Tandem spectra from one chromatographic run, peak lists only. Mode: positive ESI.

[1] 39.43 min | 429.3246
90.9765:2 103.0196:1 135.0301:1 147.0492:1 158.9657:11 191.0739:1 200.9556:1 226.9495:3 227.9565:1 231.1242:1 309.2819:1 311.2994:1 366.2261:1 400.0669:1 419.1849:1 427.2976:1 429.3214:100

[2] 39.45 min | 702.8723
158.9655:13 226.9541:100 227.9551:12 294.9393:18 362.9279:25 430.9160:11

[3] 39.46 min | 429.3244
90.9767:2 147.0471:1 158.9647:22 159.9702:1 162.9407:1 168.0668:1 219.1108:1 226.9556:5 260.1710:1 273.0297:1 294.9402:2 311.2939:1 317.2165:1 429.3200:100

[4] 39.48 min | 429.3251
90.9775:4 137.0611:2 149.0541:1 151.0488:1 158.9641:25 180.9827:1 226.9529:6 287.1272:2 293.0672:1 311.3001:4 427.2625:2 427.3009:1 429.3192:100

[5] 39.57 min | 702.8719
158.9646:15 226.9519:100 227.9574:12 294.9395:11 362.9282:27 430.9169:8 498.9106:6

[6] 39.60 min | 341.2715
105.0330:12 117.0512:9 135.0054:7 241.0459:8 341.2672:100

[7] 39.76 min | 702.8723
158.9635:18 226.9525:100 227.9577:7 294.9412:18 362.9269:25 430.9159:7

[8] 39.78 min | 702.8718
158.9642:24 226.9519:100 227.9537:10 294.9393:16 362.9246:28 430.9148:13

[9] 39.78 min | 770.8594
158.9652:15 226.9518:100 227.9542:5 294.9376:22 362.9263:47 363.9321:10 430.9147:19 566.8821:4

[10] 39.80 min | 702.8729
158.9628:24 226.9517:100 227.9549:9 294.9364:14 311.2605:4 362.9246:28 363.9247:4 430.9163:9

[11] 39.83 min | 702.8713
158.9632:16 226.9508:100 227.9561:4 228.9478:5 294.9368:19 362.9251:25 430.9119:10 498.8986:4

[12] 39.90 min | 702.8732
158.9650:15 226.9526:100 294.9400:16 362.9281:20 430.9104:9

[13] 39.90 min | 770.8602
158.9654:13 226.9518:100 227.9584:5 294.9374:24 362.9263:40 430.9145:19 498.9095:6

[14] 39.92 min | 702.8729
158.9662:22 226.9524:100 227.9583:5 294.9401:14 362.9276:16 430.9200:5

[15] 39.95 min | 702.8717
158.9642:10 226.9519:100 227.9528:8 294.9417:13 362.9277:20 430.9181:8

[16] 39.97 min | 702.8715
158.9655:14 226.9534:100 227.9562:9 294.9401:9 295.9482:6 362.9273:30 363.9262:5 430.9173:14

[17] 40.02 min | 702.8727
158.9644:22 226.9535:100 294.9406:15 362.9265:19 430.9172:9 498.9038:5

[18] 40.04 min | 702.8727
158.9634:13 226.9525:100 227.9586:6 294.9399:11 362.9289:14 430.9099:5 659.2870:7 660.2847:6

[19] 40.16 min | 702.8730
158.9637:9 226.9521:100 227.9556:4 294.9402:14 362.9261:16 363.9352:5 430.9175:6 659.2836:21 660.2867:5 660.2954:5

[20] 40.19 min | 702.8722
158.9639:15 226.9521:100 227.9556:7 294.9412:14 362.9262:27 430.9126:9 659.2799:7

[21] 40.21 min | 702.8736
158.9652:15 226.9523:100 227.9583:7 294.9391:11 362.9282:22 430.9123:8 659.2878:6 660.2957:5

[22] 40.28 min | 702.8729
158.9650:16 226.9527:100 227.9579:11 294.9384:22 362.9282:36 430.2653:4 430.9153:8 659.2860:8 660.2787:4

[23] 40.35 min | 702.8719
158.9638:16 226.9514:100 227.9522:5 294.9374:15 362.9261:15 430.9118:9 634.8723:4 659.2917:6

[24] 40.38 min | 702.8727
158.9640:15 226.9514:100 227.9520:5 228.9535:4 294.9388:11 362.9291:21 363.9272:6 430.9190:6 431.9084:5 659.2826:4

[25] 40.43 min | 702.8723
158.9641:21 226.9524:100 227.9561:8 294.9394:14 362.9269:19 430.9123:7 431.9188:4 498.9159:4

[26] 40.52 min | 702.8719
158.9639:15 159.9670:6 200.0258:4 226.9523:100 227.9526:7 228.9611:5 294.9405:18 362.9268:26 363.9285:7 430.9147:11

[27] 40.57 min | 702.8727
141.1882:4 158.9621:16 226.9519:100 227.9557:5 294.9401:30 362.9258:24 363.9254:5 364.9610:5 376.9356:4 430.9099:6

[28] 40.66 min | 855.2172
167.0485:26 184.0725:71 223.0584:25 225.0406:28 226.9490:37 242.9242:36 273.1716:33 285.0091:26 297.0780:39 298.9729:26 299.0655:37 343.1019:33 355.0695:51 356.0670:43 357.0695:47 359.0063:26 360.0516:28 361.0126:25 371.1016:93 372.0973:100 373.0953:54 374.0992:28 377.0110:29 430.9102:36 445.1160:26 446.1081:26 514.8625:25 591.3286:25

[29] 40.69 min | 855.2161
90.9788:38 147.0692:33 167.0565:36 184.0719:84 196.1652:34 224.0607:74 226.9481:49 240.0880:33 242.9248:61 286.0146:36 297.0765:33 299.0639:39 302.0583:39 305.0584:33 341.0186:64 355.0733:75 357.0641:66 358.0683:67 361.1674:34 362.9209:44 371.1019:79 372.1005:100 373.0902:34 375.0948:39 429.0803:54 446.1285:79 447.1171:84 503.1151:33

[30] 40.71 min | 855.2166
207.9882:4 224.0647:5 226.9525:8 227.9536:4 243.9370:5 281.0461:4 283.0533:4 297.0763:6 299.0753:5 301.0571:7 355.0696:8 356.0704:5 359.0333:4 360.0250:5 371.1032:6 372.0973:11 373.1019:7 374.1064:6 415.0522:4 429.0860:6 430.0936:7 430.9056:5 431.0864:4 445.1123:5 447.1222:7 447.8968:4 504.0983:4 855.2057:100

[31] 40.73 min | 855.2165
149.0457:4 167.0503:4 208.0034:3 221.0801:3 223.0653:4 223.1232:4 225.0400:3 226.9515:16 242.9216:9 281.0539:3 282.0747:3 297.0922:6 301.0647:4 315.1132:4 355.0725:8 357.0668:8 371.1026:4 372.1040:13 373.1001:5 417.0536:6 430.0815:5 430.9145:6 432.0794:5 432.9244:4 445.1236:4 446.1207:6 643.0728:4 855.2104:100

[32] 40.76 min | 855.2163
203.0247:3 214.1487:4 221.0914:3 222.0859:3 224.0649:3 225.0679:4 226.9535:6 281.0638:3 282.0443:3 301.0604:4 355.0674:5 356.0757:17 362.9202:4 371.1035:10 372.1039:12 373.1000:7 374.1054:7 375.1041:3 376.1313:4 377.0670:4 429.0872:4 430.0829:5 430.9182:7 446.1218:5 449.1147:6 514.8732:5 767.5673:4 855.2114:100

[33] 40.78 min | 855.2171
149.0527:3 166.1323:3 174.9523:4 223.0642:7 226.9522:9 244.9420:3 281.0500:3 283.0603:3 294.9273:4 297.0822:5 298.1014:3 302.0762:3 310.9119:3 311.9179:3 355.0730:10 356.0756:9 357.0707:11 358.0759:3 371.1030:10 372.1078:3 374.1036:3 375.0979:3 429.0923:4 430.0960:4 430.9169:4 445.1287:3 499.9070:3 855.2119:100

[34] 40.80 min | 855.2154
208.0034:2 223.0672:6 226.9524:5 227.0428:2 258.9091:2 290.0836:2 297.0818:2 313.1150:2 335.1926:2 351.1927:2 355.0695:5 356.0728:4 357.0646:7 358.0737:3 359.0295:3 361.0299:2 362.9266:3 371.1015:5 372.1042:6 373.0975:4 374.0961:3 378.9055:2 429.0884:3 430.0936:3 431.0837:3 445.1241:3 503.1048:2 855.2100:100

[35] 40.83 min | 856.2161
135.0053:2 151.0439:3 226.9525:7 242.9269:2 243.9405:5 299.0634:3 302.0580:2 355.0685:5 356.0747:3 357.0653:4 358.0677:3 361.0264:3 362.9258:5 371.1007:5 372.1000:5 373.0981:6 375.0959:2 409.1477:4 429.0912:3 430.0887:3 430.9017:4 431.0724:4 446.8851:3 447.1179:2 505.1138:2 740.4166:2 766.9282:3 856.2056:100

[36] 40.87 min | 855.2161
223.0626:3 226.9522:2 270.9827:2 281.0475:2 282.0519:3 283.0357:3 299.0642:3 300.0594:3 341.0265:2 355.0698:8 356.0688:8 357.0688:2 359.0290:3 359.0666:3 362.9277:2 371.1019:5 372.1013:4 373.0977:5 429.0870:3 430.9148:2 431.0871:4 445.1112:2 446.1204:4 446.8890:2 447.1089:2 448.1227:3 449.1142:2 855.2045:100

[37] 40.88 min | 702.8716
158.9635:16 226.9519:100 294.9378:19 362.9259:30 363.9292:6 430.9157:12 431.9174:4

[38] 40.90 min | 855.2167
184.0712:2 223.0623:3 226.9500:3 242.9307:3 265.9751:2 281.0616:2 285.0081:2 297.0825:2 299.0594:2 300.0609:2 301.0585:2 355.0699:6 357.0657:8 359.0279:4 371.1025:4 372.1060:3 373.0929:8 377.9733:3 429.0857:3 430.0919:3 430.9204:2 431.0865:4 445.1218:5 447.1278:3 448.1155:2 491.0508:2 503.1029:2 855.2061:100

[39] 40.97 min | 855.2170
223.0616:2 224.0660:2 225.0585:1 226.9541:2 281.0545:2 282.0514:2 299.0705:2 300.0630:2 355.0727:8 356.0729:3 357.0741:6 358.0722:3 359.0310:2 359.0691:2 362.9305:1 371.1092:4 372.1071:6 373.1024:3 374.1086:2 429.0907:1 430.0900:4 431.0909:3 432.0890:2 445.1325:2 446.8935:2 447.1232:3 503.1019:2 855.2141:100

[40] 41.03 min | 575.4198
135.0025:2 158.9638:2 159.1314:2 231.0822:2 258.1970:2 285.0136:2 374.2339:3 437.2385:5 437.2849:2 438.8538:2 573.4084:5 575.4174:100

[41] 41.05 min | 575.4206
226.9524:4 242.9206:2 335.2260:2 366.9188:3 400.2815:2 437.2341:8 573.4152:3 575.4168:100

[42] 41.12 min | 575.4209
219.1369:4 226.9511:3 262.1595:4 437.2367:11 572.5123:4 573.4175:3 575.4133:100

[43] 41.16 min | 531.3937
133.0931:2 144.0759:2 158.9662:2 191.0259:2 226.9501:7 268.0609:2 331.1734:2 394.2072:2 431.3930:2 472.3951:2 483.3789:2 528.2932:2 529.3681:3 531.3859:100

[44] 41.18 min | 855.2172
223.0643:2 226.9513:1 242.9260:1 283.0490:1 297.0814:1 298.0821:2 299.0598:2 300.0665:1 301.0580:2 355.0690:4 356.0716:3 357.0653:3 358.0715:1 361.0278:1 362.9264:1 371.0976:3 372.1020:3 373.0996:3 374.0998:1 415.0358:2 429.0831:1 430.0910:2 431.0851:2 445.1135:1 446.1201:2 447.1182:1 448.1184:1 855.2043:100

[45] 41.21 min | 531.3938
123.1162:30 144.9147:30 158.9663:41 222.0984:41 226.9497:100 329.2387:22 362.9290:27 393.2170:33 397.2014:30 471.3234:37 493.3748:33 527.3881:32 529.3862:63 529.4540:32

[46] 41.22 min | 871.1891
158.9632:9 219.1068:8 226.9510:31 294.9351:7 356.0815:11 358.0578:8 359.0534:6 362.9230:45 401.9431:8 430.9127:15 433.0724:6 441.2900:8 464.9049:10 465.2039:6 467.0877:8 474.9348:8 492.9112:8 498.8909:15 512.3641:8 541.1174:17 615.1349:7 702.8521:13 702.9363:8 771.8397:5 838.8400:6 871.1789:100

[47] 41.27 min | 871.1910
158.9643:17 208.1340:9 226.9504:32 294.9397:9 359.0588:16 362.9223:23 430.9120:30 433.0800:17 435.1667:9 465.9125:9 498.9118:7 541.1207:15 566.9014:11 702.8384:8 702.8881:10 770.8487:6 838.8080:9 871.1785:100

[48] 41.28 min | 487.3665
135.0014:1 142.9349:2 150.9776:1 154.0050:2 158.9896:1 349.1854:2 365.1321:2 387.1765:2 421.2257:2 466.1192:2 485.3272:1 487.3600:100

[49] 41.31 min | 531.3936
158.9649:6 189.0474:3 191.0704:3 226.9520:6 283.0886:3 329.2479:3 393.1942:3 510.2080:4 529.3750:5 531.3873:100

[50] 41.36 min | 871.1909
158.9632:28 226.9512:39 277.1412:8 294.9369:10 359.0586:22 362.9265:32 363.9178:10 380.9190:8 430.9076:15 433.0761:38 436.3425:8 467.0940:5 498.8995:10 541.1227:18 566.8931:15 615.1445:7 634.8807:7 702.8970:6 770.8502:13 871.1780:100

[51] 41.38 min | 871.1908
52.0135:11 158.9665:16 166.9546:9 226.9525:33 256.9571:9 294.9373:9 358.0717:11 359.0593:19 362.9261:21 430.9125:31 431.9264:12 433.0626:8 433.0829:16 436.1599:10 439.0341:10 467.1025:18 498.9028:7 500.9126:10 541.1192:32 823.3455:9 871.1790:100

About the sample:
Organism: Pseudomonas aeruginosa
Mass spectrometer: maXis
Preparation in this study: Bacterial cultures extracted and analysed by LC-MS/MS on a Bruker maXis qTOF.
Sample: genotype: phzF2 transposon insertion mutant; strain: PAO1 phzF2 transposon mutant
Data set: Paeruginosa PAO1 - PhzF2 metabolomics
Repository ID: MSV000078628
